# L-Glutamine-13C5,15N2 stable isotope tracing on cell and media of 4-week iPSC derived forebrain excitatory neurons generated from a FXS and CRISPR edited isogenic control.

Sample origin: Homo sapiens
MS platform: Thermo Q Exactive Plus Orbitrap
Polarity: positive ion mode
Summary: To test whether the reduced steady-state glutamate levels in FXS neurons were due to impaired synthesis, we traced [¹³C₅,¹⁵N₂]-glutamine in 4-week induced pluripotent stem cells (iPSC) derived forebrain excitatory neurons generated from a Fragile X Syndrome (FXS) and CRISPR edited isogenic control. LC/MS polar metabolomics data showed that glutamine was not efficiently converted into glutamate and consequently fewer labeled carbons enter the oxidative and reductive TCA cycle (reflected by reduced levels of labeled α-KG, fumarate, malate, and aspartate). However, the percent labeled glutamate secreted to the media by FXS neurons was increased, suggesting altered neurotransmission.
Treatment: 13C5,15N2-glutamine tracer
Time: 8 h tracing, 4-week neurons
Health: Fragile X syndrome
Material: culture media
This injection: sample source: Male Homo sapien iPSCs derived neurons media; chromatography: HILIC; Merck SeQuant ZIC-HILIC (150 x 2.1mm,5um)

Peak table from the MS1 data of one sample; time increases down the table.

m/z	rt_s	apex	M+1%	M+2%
234.149	858	3.8e4	-	-
72.082	859	1.1e5	-	-
126.128	859	6.7e4	-	-
133.076	859	5.1e4	-	-
183.113	859	5.0e4	-	-
98.080	859	4.2e4	-	-
182.081	859	3.8e4	-	-
185.184	859	3.7e4	-	-
165.068	860	1.1e5	-	-
179.093	860	9.0e4	-	-
82.014	860	7.2e4	-	-
235.181	860	5.2e4	-	-
181.108	860	5.0e4	-	-
173.117	860	4.2e4	-	-
178.098	862	6.8e4	-	-
121.076	862	5.4e4	-	-
197.092	862	4.8e4	-	-
193.108	863	5.1e4	-	-
193.122	863	4.6e4	-	-
123.117	863	4.4e4	-	-
125.096	863	3.7e4	-	-
280.984	865	6.4e4	-	-
115.051	865	6.0e4	-	-
126.078	865	5.1e4	-	-
244.033	865	4.5e4	-	-
200.237	865	4.2e4	-	-
136.112	865	3.8e4	-	-
130.123	866	8.5e4	-	-
76.040	866	5.7e4	-	-
160.116	866	4.7e4	-	-
358.233	866	4.3e4	-	-
204.123	866	4.3e4	-	-
98.985	866	3.7e4	-	-
126.075	866	3.6e4	-	-
310.216	868	6.7e4	-	-
209.190	868	6.0e4	-	-
190.144	868	3.9e4	-	-
214.217	868	3.7e4	-	-
178.086	869	5.4e4	-	-
197.009	869	5.3e4	-	-
133.101	871	4.1e4	-	-
213.149	871	3.8e4	-	-
172.112	872	6.8e4	-	-
239.932	872	6.4e4	-	-
180.138	872	4.6e4	-	-
79.042	872	4.2e4	-	-
169.134	874	9.9e4	-	-
150.055	874	6.1e4	-	-
132.089	874	4.8e4	-	-
212.087	874	3.9e4	-	-
173.129	875	6.4e4	-	-
285.200	875	4.9e4	-	-
177.113	875	4.0e4	-	-
192.138	876	6.3e4	-	-
211.108	876	4.2e4	-	-
121.076	876	4.1e4	-	-
106.051	876	3.9e4	-	-
340.268	878	6.7e4	-	-
272.186	878	5.4e4	-	-
200.165	878	4.6e4	-	-
161.096	879	1.3e5	-	-
137.984	879	1.0e5	-	-
117.091	879	6.4e4	-	-
135.081	879	6.2e4	-	-
429.279	879	5.5e4	-	-
158.922	879	5.4e4	-	-
124.044	881	7.7e4	-	-
582.273	881	6.4e4	-	-
187.144	881	6.0e4	-	-
398.265	881	5.5e4	-	-
240.143	881	5.2e4	-	-
121.101	881	5.2e4	-	-
151.035	881	5.1e4	-	-
179.118	881	4.8e4	-	-
297.242	881	4.4e4	-	-
225.196	881	3.8e4	-	-
196.126	882	4.2e4	-	-
217.191	882	3.8e4	-	-
164.093	884	6.5e4	-	-
137.107	884	6.2e4	-	-
340.884	884	5.0e4	-	-
311.269	884	4.9e4	-	-
132.150	884	4.1e4	-	-
221.074	885	4.9e4	-	-
232.170	887	4.0e4	-	-
126.128	888	5.8e4	-	-
203.184	888	4.8e4	-	-
173.137	888	4.7e4	-	-
213.149	888	4.1e4	-	-
163.087	888	4.0e4	-	-
160.116	890	5.6e4	-	-
141.091	890	3.9e4	-	-
81.070	891	7.3e4	-	-
106.051	891	5.9e4	-	-
143.118	891	5.3e4	-	-
209.190	891	5.0e4	-	-
268.212	891	4.8e4	-	-
200.201	891	4.7e4	-	-
185.129	891	4.2e4	-	-
220.118	892	6.4e4	-	-
